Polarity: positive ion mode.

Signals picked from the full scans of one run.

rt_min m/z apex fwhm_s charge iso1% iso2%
16.92 690.634 4.9e1 8 - - -
16.92 614.510 4.5e1 5 - - -
16.92 215.125 2.8e1 3 - - -
16.92 657.557 2.7e1 3 - - -
16.92 469.905 1.6e1 7 - - -
16.93 622.580 8.1e1 31 - - -
16.93 592.543 6.6e1 5 - - -
16.93 576.504 5.9e1 10 - - -
16.93 605.542 4.9e1 6 - - -
16.93 588.496 4.6e1 3 - - -
16.93 635.575 4.1e1 8 - - -
16.93 522.462 3.8e1 5 - - -
16.93 158.964 3.4e1 7 - - -
16.93 645.549 3.0e1 3 - - -
16.93 706.668 2.7e1 4 - - -
16.93 512.482 2.6e1 5 - - -
16.93 545.443 2.1e1 4 - - -
16.93 701.622 1.8e1 3 - - -
16.94 582.549 6.7e1 10 - - -
16.94 652.618 4.5e1 6 - - -
16.94 702.615 3.5e1 6 - - -
16.94 512.469 3.4e1 5 - - -
16.94 637.580 2.5e1 5 - - -
16.94 757.557 1.6e1 6 - - -
16.95 580.530 7.4e1 3 - - -
16.95 596.567 6.2e1 4 - - -
16.95 568.537 5.0e1 7 - - -
16.95 619.561 3.2e1 6 - - -
16.95 539.502 2.7e1 9 - - -
16.95 103.965 2.0e1 9 - - -
16.96 523.471 2.6e1 3 - - -
16.96 1025.464 2.3e1 2 - - -
16.96 559.335 2.2e1 4 - - -
16.96 507.428 2.1e1 5 - - -
16.96 617.528 4.1e1 4 - - -
16.96 601.495 3.0e1 5 - - -
16.96 535.464 2.0e1 7 - - -
16.96 394.302 1.8e1 5 - - -
16.97 952.506 7.3e1 5 - - -
16.97 953.525 4.2e1 3 - - -
16.97 497.448 1.6e1 5 - - -
16.98 616.530 4.5e1 4 - - -
16.99 254.242 5.9e1 3 - - -
16.99 193.156 4.9e1 4 - - -
16.99 240.225 4.5e1 4 - - -
16.99 1276.817 2.8e1 4 - - -
17.00 284.171 7.0e1 5 - - -
17.00 376.300 6.2e1 4 - - -
17.00 408.301 5.7e1 4 - - -
17.00 1896.972 4.6e1 5 - - -
17.00 211.167 3.7e1 3 - - -
17.00 175.145 3.3e1 4 - - -
17.00 1128.380 2.8e1 5 - - -
17.01 956.517 7.5e1 6 - - -
17.01 342.040 6.4e1 3 - - -
17.01 963.539 4.1e1 5 - - -
17.01 593.365 3.8e1 4 - - -
17.01 175.148 3.4e1 4 - - -
17.01 249.162 3.1e1 4 - - -
17.01 765.411 1.5e1 2 - - -
17.01 341.779 5.2e1 5 - - -
17.02 1066.483 6.0e1 9 1 63 -
17.02 975.481 4.9e1 10 - - -
17.02 226.173 4.7e1 5 - - -
17.02 1029.455 3.6e1 6 - - -
17.02 547.447 2.9e1 7 - - -
17.03 554.517 4.6e1 5 - - -
17.03 615.496 4.4e1 6 - - -
17.03 1095.471 3.6e1 6 - - -
17.03 1024.572 3.3e1 3 - - -
17.04 574.484 3.6e1 11 - - -
17.04 558.461 3.2e1 10 - - -
17.04 182.186 2.8e1 5 - - -
17.04 599.469 2.7e1 5 - - -
17.04 494.429 2.4e1 6 - - -
17.04 848.432 1.7e1 6 - - -
17.05 915.373 6.1e1 7 - - -
17.05 630.548 5.8e1 4 - - -
17.05 995.446 2.8e1 10 1 101 -
17.05 555.531 2.6e1 6 - - -
17.05 1002.443 2.2e1 6 - - -
17.06 582.549 8.1e1 5 - - -
17.06 678.630 5.6e1 4 - - -
17.06 581.540 4.6e1 8 - - -
17.06 633.557 4.5e1 4 - - -
17.06 1007.512 4.4e1 3 - - -
17.06 631.539 4.2e1 8 - - -
17.06 887.399 3.2e1 5 - - -
17.06 685.578 2.2e1 5 - - -
17.06 910.419 1.9e1 4 - - -
17.06 854.382 7.7e1 8 - - -
17.06 552.507 7.4e1 6 - - -
17.06 579.518 6.0e1 14 - - -
17.06 928.455 4.8e1 5 - - -
17.06 584.570 3.5e1 6 - - -
17.06 651.602 3.4e1 5 - - -
17.06 572.471 3.4e1 4 - - -
17.06 967.451 2.5e1 6 - - -
17.06 744.664 1.8e1 4 - - -
17.07 854.400 7.0e1 4 - - -
17.07 554.526 6.8e1 4 - - -
17.07 688.607 5.4e1 4 - - -
17.07 617.531 4.9e1 3 - - -
17.07 603.506 4.0e1 5 - - -
17.07 1001.423 2.5e1 6 - - -
17.07 542.532 2.5e1 7 - - -
17.07 484.448 2.1e1 6 - - -
17.07 909.390 1.5e1 4 - - -
17.08 662.611 7.6e1 7 - - -
17.08 538.496 6.4e1 11 - - -
17.08 562.492 6.3e1 4 - - -
17.08 637.610 3.9e1 6 - - -
17.08 659.583 3.1e1 4 - - -
17.08 523.465 2.9e1 5 - - -
17.08 471.301 2.9e1 3 - - -
17.08 714.636 2.2e1 5 - - -
17.08 518.432 1.6e1 5 - - -
17.09 568.541 7.1e1 7 - - -
17.09 607.546 6.0e1 5 - - -
17.09 508.448 3.5e1 5 - - -
17.09 859.522 3.3e1 3 - - -
17.09 929.494 2.3e1 5 - - -
17.09 717.644 2.3e1 4 - - -
17.09 519.420 2.1e1 4 - - -
17.09 585.454 1.8e1 5 - - -
17.10 646.574 7.9e1 12 - - -
17.10 576.500 7.1e1 7 - - -
17.10 704.635 4.5e1 5 - - -
17.10 229.133 4.1e1 6 - - -
17.10 586.486 4.1e1 5 - - -
17.10 887.371 3.4e1 5 - - -
17.10 146.984 3.3e1 23 - - -
17.10 687.380 3.2e1 6 - - -
17.10 657.592 2.0e1 3 - - -
17.11 660.595 7.5e1 6 - - -
17.11 652.618 6.3e1 3 - - -
17.11 635.576 5.3e1 6 - - -
17.11 570.539 4.7e1 3 - - -
17.11 549.469 4.3e1 8 - - -
17.11 539.490 3.8e1 9 - - -
17.11 629.525 3.3e1 4 - - -
17.11 655.544 3.0e1 4 - - -
17.11 545.454 2.2e1 6 - - -
17.11 514.518 1.7e1 5 - - -
17.11 359.224 1.5e1 5 - - -
17.12 524.479 6.7e1 33 - - -
17.12 688.623 6.0e1 8 1 53 -
17.12 672.582 5.9e1 6 1 62 -
17.12 633.572 5.5e1 5 - - -
17.12 642.547 4.8e1 6 - - -
17.12 827.347 3.4e1 10 - - -
17.12 546.457 3.3e1 8 - - -
17.12 326.867 1.7e1 6 - - -
17.12 649.586 5.4e1 7 - - -
17.12 577.504 5.1e1 9 - - -
17.12 603.519 5.0e1 3 - - -
17.12 560.472 4.7e1 8 - - -
17.12 694.453 4.7e1 4 - - -
17.12 656.567 4.4e1 6 - - -
17.12 512.480 3.8e1 6 - - -
17.12 1028.464 3.8e1 5 - - -
17.12 693.646 3.4e1 6 - - -
17.12 569.538 2.9e1 8 - - -
17.12 102.094 1.8e1 5 - - -
17.13 624.593 7.5e1 8 - - -
17.13 625.506 3.4e1 3 - - -
17.13 559.458 2.7e1 7 - - -
17.13 485.314 1.7e1 3 - - -
17.14 619.552 5.9e1 11 - - -
17.14 273.157 5.2e1 11 - - -
17.14 637.600 4.7e1 7 - - -
17.14 686.605 4.4e1 6 - - -
17.14 555.531 2.9e1 2 - - -
17.14 103.963 1.6e1 12 - - -
17.15 265.955 6.5e1 4 - - -
17.15 158.967 5.7e1 5 - - -
17.15 702.617 5.2e1 8 - - -
17.15 567.529 5.0e1 8 - - -
17.15 615.505 3.9e1 5 - - -
17.16 628.524 5.3e1 14 - - -
17.16 575.486 4.9e1 5 - - -
17.16 551.493 4.9e1 9 - - -
17.16 600.505 4.2e1 4 - - -
17.16 469.897 3.2e1 3 - - -
17.16 712.609 3.1e1 4 - - -
17.17 660.599 6.6e1 3 - - -
17.17 623.587 5.7e1 9 - - -
17.17 574.493 5.3e1 7 - - -
17.17 647.591 4.7e1 6 - - -
17.17 684.151 4.4e1 8 - - -
17.17 894.429 4.1e1 3 - - -
17.17 537.483 3.6e1 7 - - -
17.17 720.655 3.6e1 8 - - -
17.17 859.538 3.4e1 6 - - -
17.17 686.162 3.2e1 5 - - -
17.17 496.464 3.0e1 6 - - -
17.17 860.522 2.2e1 6 - - -
17.18 562.485 6.5e1 5 - - -
17.18 605.530 6.5e1 13 - - -
17.18 548.481 5.8e1 10 - - -
